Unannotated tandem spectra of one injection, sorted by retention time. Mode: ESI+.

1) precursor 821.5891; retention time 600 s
> moz=89.0614 | intensity=15
> moz=140.0650 | intensity=12
> moz=162.0583 | intensity=15
> moz=184.0745 | intensity=35
> moz=206.0787 | intensity=13
> moz=215.1743 | intensity=12
> moz=242.0379 | intensity=13
> moz=243.1432 | intensity=14
> moz=265.1432 | intensity=15
> moz=282.0680 | intensity=12
> moz=299.1244 | intensity=18
> moz=337.2350 | intensity=13
> moz=359.1803 | intensity=13
> moz=383.2326 | intensity=16
> moz=389.1782 | intensity=16
> moz=404.2384 | intensity=13
> moz=432.7692 | intensity=16
> moz=456.2493 | intensity=13
> moz=473.2010 | intensity=13
> moz=487.4012 | intensity=12
> moz=489.3948 | intensity=14
> moz=537.3885 | intensity=21
> moz=586.3226 | intensity=12
> moz=638.3031 | intensity=15
> moz=700.4333 | intensity=12
> moz=705.4823 | intensity=12
> moz=770.0531 | intensity=13
> moz=821.5955 | intensity=100

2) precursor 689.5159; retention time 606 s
> moz=91.0535 | intensity=14
> moz=110.0730 | intensity=16
> moz=133.0828 | intensity=29
> moz=135.0068 | intensity=15
> moz=182.0354 | intensity=15
> moz=194.1187 | intensity=14
> moz=197.1408 | intensity=15
> moz=206.9103 | intensity=17
> moz=266.0734 | intensity=15
> moz=275.0814 | intensity=15
> moz=315.1874 | intensity=14
> moz=321.1619 | intensity=16
> moz=325.0889 | intensity=14
> moz=328.2253 | intensity=16
> moz=329.0469 | intensity=15
> moz=334.9070 | intensity=15
> moz=344.7715 | intensity=20
> moz=347.1526 | intensity=17
> moz=351.1582 | intensity=16
> moz=381.2978 | intensity=15
> moz=418.2915 | intensity=14
> moz=443.3541 | intensity=14
> moz=519.2529 | intensity=17
> moz=522.2170 | intensity=14
> moz=568.3842 | intensity=15
> moz=657.3240 | intensity=14
> moz=687.0626 | intensity=13
> moz=689.5157 | intensity=100

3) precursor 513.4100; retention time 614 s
> moz=97.0658 | intensity=7
> moz=105.0779 | intensity=8
> moz=107.0904 | intensity=11
> moz=117.0951 | intensity=9
> moz=124.0839 | intensity=8
> moz=136.1248 | intensity=8
> moz=189.1465 | intensity=11
> moz=190.8975 | intensity=7
> moz=211.0975 | intensity=7
> moz=242.2798 | intensity=7
> moz=256.2609 | intensity=14
> moz=268.0422 | intensity=8
> moz=274.8081 | intensity=9
> moz=275.1657 | intensity=8
> moz=282.2824 | intensity=9
> moz=283.2619 | intensity=9
> moz=298.0226 | intensity=8
> moz=319.0603 | intensity=7
> moz=321.1337 | intensity=8
> moz=345.1706 | intensity=9
> moz=363.1062 | intensity=8
> moz=363.7808 | intensity=7
> moz=381.3020 | intensity=10
> moz=381.8145 | intensity=10
> moz=382.7921 | intensity=9
> moz=413.3386 | intensity=8
> moz=511.3911 | intensity=8
> moz=513.4107 | intensity=100

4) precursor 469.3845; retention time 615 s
> moz=80.9487 | intensity=8
> moz=81.0667 | intensity=9
> moz=93.0684 | intensity=8
> moz=109.1033 | intensity=10
> moz=114.0541 | intensity=11
> moz=114.0923 | intensity=11
> moz=114.1348 | intensity=8
> moz=114.9538 | intensity=9
> moz=121.1016 | intensity=8
> moz=123.1136 | intensity=9
> moz=124.0860 | intensity=11
> moz=152.9981 | intensity=10
> moz=161.1338 | intensity=10
> moz=211.1176 | intensity=10
> moz=243.1778 | intensity=11
> moz=259.1350 | intensity=12
> moz=261.1099 | intensity=11
> moz=267.0438 | intensity=8
> moz=333.2497 | intensity=9
> moz=365.3138 | intensity=9
> moz=371.1691 | intensity=11
> moz=386.3488 | intensity=10
> moz=391.2758 | intensity=9
> moz=409.2946 | intensity=8
> moz=411.4047 | intensity=8
> moz=421.1055 | intensity=10
> moz=431.1712 | intensity=10
> moz=469.3832 | intensity=100

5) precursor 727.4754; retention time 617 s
> moz=87.0450 | intensity=17
> moz=90.0890 | intensity=7
> moz=183.1399 | intensity=6
> moz=200.1229 | intensity=17
> moz=201.1218 | intensity=6
> moz=226.1830 | intensity=9
> moz=229.1433 | intensity=8
> moz=233.1720 | intensity=10
> moz=258.1639 | intensity=7
> moz=262.9996 | intensity=7
> moz=287.1768 | intensity=6
> moz=293.1056 | intensity=7
> moz=301.0912 | intensity=7
> moz=340.2953 | intensity=8
> moz=345.2784 | intensity=7
> moz=356.9666 | intensity=7
> moz=360.2415 | intensity=9
> moz=393.7975 | intensity=7
> moz=395.1991 | intensity=7
> moz=401.8898 | intensity=7
> moz=420.3851 | intensity=7
> moz=433.3753 | intensity=10
> moz=435.3266 | intensity=10
> moz=685.4387 | intensity=100
> moz=686.4399 | intensity=22
> moz=687.4431 | intensity=13
> moz=725.3331 | intensity=6
> moz=727.4828 | intensity=12

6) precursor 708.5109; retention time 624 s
> moz=133.0855 | intensity=6
> moz=204.0898 | intensity=6
> moz=220.9993 | intensity=6
> moz=302.1416 | intensity=7
> moz=305.2489 | intensity=6
> moz=317.1925 | intensity=6
> moz=371.1591 | intensity=7
> moz=439.2069 | intensity=10
> moz=454.5080 | intensity=7
> moz=495.2658 | intensity=63
> moz=495.4078 | intensity=6
> moz=496.2661 | intensity=16
> moz=551.3292 | intensity=100
> moz=552.3344 | intensity=33
> moz=553.3372 | intensity=10
> moz=554.3481 | intensity=6
> moz=607.3907 | intensity=99
> moz=608.3974 | intensity=24
> moz=609.3939 | intensity=11
> moz=610.4036 | intensity=8
> moz=663.3568 | intensity=6
> moz=663.4555 | intensity=49
> moz=664.4520 | intensity=33
> moz=665.4616 | intensity=6
> moz=666.4681 | intensity=8
> moz=687.4796 | intensity=6
> moz=698.0607 | intensity=6
> moz=705.3748 | intensity=6

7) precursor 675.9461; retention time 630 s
> moz=158.1302 | intensity=7
> moz=178.1226 | intensity=7
> moz=186.1215 | intensity=8
> moz=214.2515 | intensity=6
> moz=215.1615 | intensity=9
> moz=233.1752 | intensity=7
> moz=242.8527 | intensity=7
> moz=244.1679 | intensity=8
> moz=273.2024 | intensity=7
> moz=279.1652 | intensity=7
> moz=343.2308 | intensity=6
> moz=387.1272 | intensity=7
> moz=389.3441 | intensity=7
> moz=399.2831 | intensity=7
> moz=417.3656 | intensity=6
> moz=421.4446 | intensity=7
> moz=471.1679 | intensity=7
> moz=487.4523 | intensity=8
> moz=491.8289 | intensity=7
> moz=495.2735 | intensity=7
> moz=551.3223 | intensity=26
> moz=589.4475 | intensity=6
> moz=607.3911 | intensity=48
> moz=643.3672 | intensity=7
> moz=643.4530 | intensity=7
> moz=663.4548 | intensity=100
> moz=664.4622 | intensity=8
> moz=675.9418 | intensity=18

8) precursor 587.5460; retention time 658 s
> moz=66.9965 | intensity=21
> moz=123.9443 | intensity=18
> moz=133.1011 | intensity=21
> moz=133.9924 | intensity=18
> moz=140.0958 | intensity=20
> moz=158.1250 | intensity=18
> moz=163.1612 | intensity=20
> moz=165.9252 | intensity=19
> moz=182.8839 | intensity=19
> moz=208.8879 | intensity=19
> moz=217.0800 | intensity=21
> moz=221.0370 | intensity=19
> moz=232.9709 | intensity=17
> moz=277.0696 | intensity=22
> moz=283.2749 | intensity=17
> moz=286.1292 | intensity=18
> moz=294.7813 | intensity=20
> moz=309.2059 | intensity=21
> moz=321.1440 | intensity=17
> moz=322.1651 | intensity=20
> moz=323.3028 | intensity=19
> moz=329.0973 | intensity=18
> moz=352.2936 | intensity=19
> moz=419.1578 | intensity=19
> moz=530.4484 | intensity=18
> moz=585.2581 | intensity=17
> moz=585.5021 | intensity=22
> moz=587.5392 | intensity=100

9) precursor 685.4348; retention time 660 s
> moz=63.9648 | intensity=9
> moz=117.0543 | intensity=7
> moz=148.0937 | intensity=7
> moz=155.0013 | intensity=7
> moz=173.0966 | intensity=6
> moz=195.8343 | intensity=6
> moz=213.1125 | intensity=7
> moz=232.2588 | intensity=7
> moz=238.0412 | intensity=6
> moz=252.8888 | intensity=6
> moz=273.1466 | intensity=7
> moz=279.0756 | intensity=7
> moz=297.2408 | intensity=6
> moz=336.1455 | intensity=8
> moz=359.1664 | intensity=7
> moz=363.2631 | intensity=6
> moz=405.3355 | intensity=6
> moz=413.2579 | intensity=6
> moz=430.1487 | intensity=7
> moz=443.3422 | intensity=7
> moz=447.2937 | intensity=6
> moz=517.4137 | intensity=9
> moz=519.4097 | intensity=6
> moz=560.5076 | intensity=7
> moz=646.7753 | intensity=7
> moz=648.3991 | intensity=6
> moz=681.3959 | intensity=7
> moz=685.4363 | intensity=100

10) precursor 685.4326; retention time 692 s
> moz=115.0752 | intensity=10
> moz=133.1078 | intensity=10
> moz=175.0026 | intensity=10
> moz=200.1213 | intensity=11
> moz=205.1296 | intensity=12
> moz=207.2074 | intensity=10
> moz=220.9717 | intensity=11
> moz=231.0540 | intensity=12
> moz=247.1488 | intensity=11
> moz=261.1191 | intensity=13
> moz=263.1370 | intensity=11
> moz=272.9541 | intensity=12
> moz=273.7638 | intensity=10
> moz=291.1676 | intensity=11
> moz=325.1472 | intensity=12
> moz=360.1757 | intensity=22
> moz=403.3477 | intensity=11
> moz=410.9848 | intensity=10
> moz=413.2486 | intensity=10
> moz=496.2547 | intensity=16
> moz=497.2649 | intensity=12
> moz=519.0729 | intensity=10
> moz=551.5999 | intensity=12
> moz=569.1228 | intensity=10
> moz=581.3802 | intensity=11
> moz=614.6166 | intensity=10
> moz=665.4781 | intensity=10
> moz=685.4323 | intensity=100

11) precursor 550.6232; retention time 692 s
> moz=89.0633 | intensity=6
> moz=95.0899 | intensity=11
> moz=148.9921 | intensity=5
> moz=169.0842 | intensity=5
> moz=175.1078 | intensity=6
> moz=181.0629 | intensity=6
> moz=213.0887 | intensity=6
> moz=213.1554 | intensity=9
> moz=218.9110 | intensity=6
> moz=222.1315 | intensity=6
> moz=227.1936 | intensity=6
> moz=239.1335 | intensity=6
> moz=242.8489 | intensity=10
> moz=245.1217 | intensity=6
> moz=271.1258 | intensity=6
> moz=296.2572 | intensity=6
> moz=311.3064 | intensity=6
> moz=331.1881 | intensity=5
> moz=372.1590 | intensity=6
> moz=375.0465 | intensity=8
> moz=381.3011 | intensity=6
> moz=399.3495 | intensity=5
> moz=431.2778 | intensity=6
> moz=465.8528 | intensity=5
> moz=503.3696 | intensity=6
> moz=515.3478 | intensity=7
> moz=548.3413 | intensity=9
> moz=550.6254 | intensity=100

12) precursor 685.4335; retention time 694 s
> moz=123.0783 | intensity=11
> moz=134.0868 | intensity=12
> moz=166.0994 | intensity=11
> moz=196.0761 | intensity=11
> moz=198.8667 | intensity=10
> moz=215.1017 | intensity=11
> moz=221.0045 | intensity=10
> moz=225.1104 | intensity=14
> moz=239.1063 | intensity=10
> moz=254.1481 | intensity=14
> moz=287.1120 | intensity=12
> moz=288.9404 | intensity=10
> moz=308.2595 | intensity=10
> moz=348.9475 | intensity=10
> moz=370.2581 | intensity=10
> moz=374.2391 | intensity=10
> moz=378.7944 | intensity=10
> moz=379.2356 | intensity=12
> moz=384.9825 | intensity=13
> moz=400.2643 | intensity=11
> moz=407.3826 | intensity=11
> moz=409.2269 | intensity=11
> moz=422.2403 | intensity=10
> moz=455.3546 | intensity=12
> moz=496.2776 | intensity=11
> moz=501.4367 | intensity=10
> moz=629.3861 | intensity=10
> moz=685.4361 | intensity=100

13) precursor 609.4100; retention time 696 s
> moz=87.0509 | intensity=18
> moz=163.0879 | intensity=18
> moz=210.1168 | intensity=18
> moz=215.1429 | intensity=25
> moz=233.1686 | intensity=26
> moz=244.1649 | intensity=23
> moz=261.1713 | intensity=23
> moz=282.3134 | intensity=100
> moz=287.1259 | intensity=23
> moz=287.3246 | intensity=21
> moz=289.1065 | intensity=19
> moz=297.1655 | intensity=18
> moz=299.3179 | intensity=19
> moz=300.8882 | intensity=18
> moz=319.0321 | intensity=18
> moz=319.2061 | intensity=20
> moz=342.7929 | intensity=20
> moz=375.1863 | intensity=22
> moz=385.1568 | intensity=26
> moz=438.2986 | intensity=23
> moz=454.4947 | intensity=18
> moz=456.1489 | intensity=19
> moz=520.5847 | intensity=23
> moz=521.5766 | intensity=51
> moz=539.5992 | intensity=18
> moz=564.3970 | intensity=21
> moz=575.3634 | intensity=19
> moz=609.4083 | intensity=23

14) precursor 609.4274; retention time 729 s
> moz=87.0498 | intensity=16
> moz=114.1274 | intensity=16
> moz=138.9140 | intensity=15
> moz=154.1747 | intensity=18
> moz=191.1795 | intensity=14
> moz=222.1015 | intensity=15
> moz=227.0314 | intensity=18
> moz=269.3049 | intensity=14
> moz=282.0045 | intensity=16
> moz=282.3181 | intensity=100
> moz=283.3187 | intensity=15
> moz=284.2623 | intensity=18
> moz=287.0778 | intensity=15
> moz=294.1396 | intensity=14
> moz=321.2470 | intensity=15
> moz=337.6990 | intensity=15
> moz=355.2060 | intensity=22
> moz=356.2632 | intensity=15
> moz=386.1729 | intensity=14
> moz=405.2749 | intensity=15
> moz=410.9250 | intensity=15
> moz=433.2914 | intensity=15
> moz=438.4915 | intensity=15
> moz=492.5256 | intensity=16
> moz=520.5830 | intensity=36
> moz=606.4555 | intensity=25
> moz=607.5227 | intensity=21
> moz=609.4207 | intensity=39

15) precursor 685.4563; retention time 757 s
> moz=99.0888 | intensity=14
> moz=117.0301 | intensity=13
> moz=120.9876 | intensity=14
> moz=156.9901 | intensity=13
> moz=159.9856 | intensity=13
> moz=163.0068 | intensity=16
> moz=191.0851 | intensity=16
> moz=203.0609 | intensity=16
> moz=220.1381 | intensity=13
> moz=231.1951 | intensity=15
> moz=252.8907 | intensity=14
> moz=265.1720 | intensity=13
> moz=274.8995 | intensity=13
> moz=301.0945 | intensity=14
> moz=302.1855 | intensity=14
> moz=328.1320 | intensity=12
> moz=347.2792 | intensity=13
> moz=371.3042 | intensity=13
> moz=382.3517 | intensity=16
> moz=395.1876 | intensity=13
> moz=401.2608 | intensity=12
> moz=441.1409 | intensity=14
> moz=494.1490 | intensity=13
> moz=523.5211 | intensity=13
> moz=615.5110 | intensity=13
> moz=629.5919 | intensity=14
> moz=636.3235 | intensity=13
> moz=685.4572 | intensity=100

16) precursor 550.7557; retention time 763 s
> moz=91.0011 | intensity=11
> moz=114.1193 | intensity=9
> moz=127.0651 | intensity=8
> moz=138.0984 | intensity=9
> moz=154.1578 | intensity=9
> moz=159.0050 | intensity=9
> moz=173.1425 | intensity=8
> moz=202.0580 | intensity=10
> moz=233.0443 | intensity=8
> moz=271.1446 | intensity=9
> moz=273.2076 | intensity=9
> moz=343.3485 | intensity=8
> moz=347.0459 | intensity=8
> moz=347.1274 | intensity=8
> moz=357.2303 | intensity=8
> moz=357.3242 | intensity=13
> moz=359.3037 | intensity=8
> moz=367.2838 | intensity=8
> moz=413.3188 | intensity=9
> moz=433.4807 | intensity=10
> moz=451.4026 | intensity=8
> moz=463.3455 | intensity=10
> moz=465.4276 | intensity=8
> moz=471.0847 | intensity=10
> moz=491.3893 | intensity=8
> moz=522.8269 | intensity=9
> moz=548.4285 | intensity=10
> moz=550.7552 | intensity=100

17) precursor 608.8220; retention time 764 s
> moz=135.0432 | intensity=22
> moz=140.0983 | intensity=22
> moz=157.1241 | intensity=27
> moz=189.1558 | intensity=26
> moz=231.1550 | intensity=25
> moz=254.9704 | intensity=24
> moz=257.0571 | intensity=23
> moz=257.2182 | intensity=28
> moz=257.2963 | intensity=24
> moz=263.0748 | intensity=23
> moz=274.9414 | intensity=28
> moz=293.9621 | intensity=22
> moz=304.2352 | intensity=25
> moz=305.0507 | intensity=25
> moz=307.0331 | intensity=27
> moz=311.1957 | intensity=23
> moz=319.3004 | intensity=24
> moz=337.1820 | intensity=25
> moz=357.0668 | intensity=22
> moz=357.3298 | intensity=22
> moz=405.4012 | intensity=22
> moz=469.5140 | intensity=30
> moz=495.6900 | intensity=28
> moz=520.5057 | intensity=25
> moz=520.7131 | intensity=100
> moz=539.7236 | intensity=24
> moz=606.6270 | intensity=23
> moz=608.8224 | intensity=36

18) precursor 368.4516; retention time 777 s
> moz=85.0714 | intensity=13
> moz=97.9625 | intensity=13
> moz=124.0890 | intensity=9
> moz=133.0990 | intensity=11
> moz=133.8488 | intensity=13
> moz=147.0135 | intensity=13
> moz=177.0685 | intensity=11
> moz=181.1040 | intensity=17
> moz=183.2035 | intensity=12
> moz=200.0923 | intensity=8
> moz=203.0897 | intensity=10
> moz=209.1284 | intensity=12
> moz=213.0302 | intensity=9
> moz=215.0835 | intensity=15
> moz=230.1335 | intensity=7
> moz=231.1101 | intensity=7
> moz=233.0892 | intensity=12
> moz=242.3078 | intensity=8
> moz=246.0322 | intensity=8
> moz=293.1888 | intensity=10
> moz=313.1999 | intensity=15
> moz=324.1973 | intensity=8
> moz=324.3544 | intensity=31
> moz=328.2509 | intensity=8
> moz=331.2072 | intensity=7
> moz=351.3219 | intensity=12
> moz=366.3460 | intensity=8
> moz=368.4512 | intensity=100

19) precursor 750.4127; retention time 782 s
> moz=86.1010 | intensity=12
> moz=121.0699 | intensity=13
> moz=136.1190 | intensity=12
> moz=218.9194 | intensity=14
> moz=228.9223 | intensity=13
> moz=243.8719 | intensity=15
> moz=252.8751 | intensity=14
> moz=267.0659 | intensity=15
> moz=283.2878 | intensity=14
> moz=304.9211 | intensity=13
> moz=325.1315 | intensity=14
> moz=352.2487 | intensity=12
> moz=353.1409 | intensity=16
> moz=355.0674 | intensity=14
> moz=407.1940 | intensity=18
> moz=461.1207 | intensity=13
> moz=479.3188 | intensity=13
> moz=611.2785 | intensity=19
> moz=620.5368 | intensity=13
> moz=665.5185 | intensity=13
> moz=709.3854 | intensity=100
> moz=710.3864 | intensity=34
> moz=711.3897 | intensity=42
> moz=711.6072 | intensity=14
> moz=712.3905 | intensity=13
> moz=746.8490 | intensity=17
> moz=747.8560 | intensity=23
> moz=748.5685 | intensity=13

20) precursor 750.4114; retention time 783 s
> moz=80.9530 | intensity=8
> moz=175.1123 | intensity=7
> moz=177.1410 | intensity=7
> moz=185.1371 | intensity=7
> moz=203.0672 | intensity=8
> moz=203.1267 | intensity=9
> moz=209.0709 | intensity=7
> moz=218.9191 | intensity=7
> moz=239.0900 | intensity=7
> moz=247.2046 | intensity=7
> moz=253.1342 | intensity=7
> moz=255.0703 | intensity=8
> moz=257.0807 | intensity=7
> moz=278.1653 | intensity=7
> moz=431.0430 | intensity=7
> moz=471.1414 | intensity=8
> moz=491.3348 | intensity=7
> moz=578.8586 | intensity=7
> moz=685.4650 | intensity=8
> moz=709.3846 | intensity=100
> moz=710.3940 | intensity=29
> moz=711.3858 | intensity=28
> moz=711.4587 | intensity=7
> moz=712.3823 | intensity=25
> moz=746.8445 | intensity=7
> moz=747.6306 | intensity=7
> moz=747.8441 | intensity=15
> moz=748.8555 | intensity=9

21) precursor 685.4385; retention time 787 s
> moz=63.0417 | intensity=15
> moz=90.9784 | intensity=13
> moz=98.9221 | intensity=13
> moz=135.0125 | intensity=15
> moz=141.1684 | intensity=14
> moz=152.0419 | intensity=14
> moz=199.1767 | intensity=16
> moz=211.0961 | intensity=13
> moz=216.9258 | intensity=15
> moz=216.9704 | intensity=14
> moz=225.0704 | intensity=13
> moz=244.9467 | intensity=13
> moz=248.2336 | intensity=15
> moz=301.1350 | intensity=17
> moz=317.1516 | intensity=13
> moz=346.9813 | intensity=13
> moz=349.2214 | intensity=14
> moz=357.1335 | intensity=14
> moz=383.1662 | intensity=13
> moz=413.0829 | intensity=13
> moz=429.1873 | intensity=14
> moz=452.9859 | intensity=15
> moz=507.1411 | intensity=14
> moz=524.8455 | intensity=15
> moz=627.5771 | intensity=13
> moz=634.1927 | intensity=15
> moz=682.4489 | intensity=13
> moz=685.4363 | intensity=100

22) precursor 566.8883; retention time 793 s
> moz=90.9772 | intensity=42
> moz=96.9270 | intensity=13
> moz=116.9900 | intensity=9
> moz=127.1564 | intensity=14
> moz=148.0020 | intensity=11
> moz=158.9637 | intensity=55
> moz=160.9653 | intensity=12
> moz=224.0162 | intensity=10
> moz=226.9531 | intensity=100
> moz=227.9552 | intensity=21
> moz=228.9538 | intensity=11
> moz=246.7720 | intensity=12
> moz=252.8692 | intensity=12
> moz=264.0612 | intensity=12
> moz=265.1768 | intensity=11
> moz=289.1272 | intensity=12
> moz=294.9394 | intensity=22
> moz=295.0077 | intensity=12
> moz=295.0862 | intensity=13
> moz=307.8906 | intensity=10
> moz=372.1628 | intensity=10
> moz=373.2373 | intensity=18
> moz=375.3486 | intensity=9
> moz=459.4117 | intensity=11
> moz=494.5714 | intensity=10
> moz=497.3603 | intensity=10
> moz=509.2583 | intensity=10
> moz=511.5486 | intensity=12

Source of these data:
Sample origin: Mus musculus
Instrument: maXis
Preparation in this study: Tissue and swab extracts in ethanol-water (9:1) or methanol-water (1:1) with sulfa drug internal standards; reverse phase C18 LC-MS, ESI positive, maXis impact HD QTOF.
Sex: female
Extract: ethanol-water (9:1)
Health: healthy
Genotype: specific pathogen free
Method: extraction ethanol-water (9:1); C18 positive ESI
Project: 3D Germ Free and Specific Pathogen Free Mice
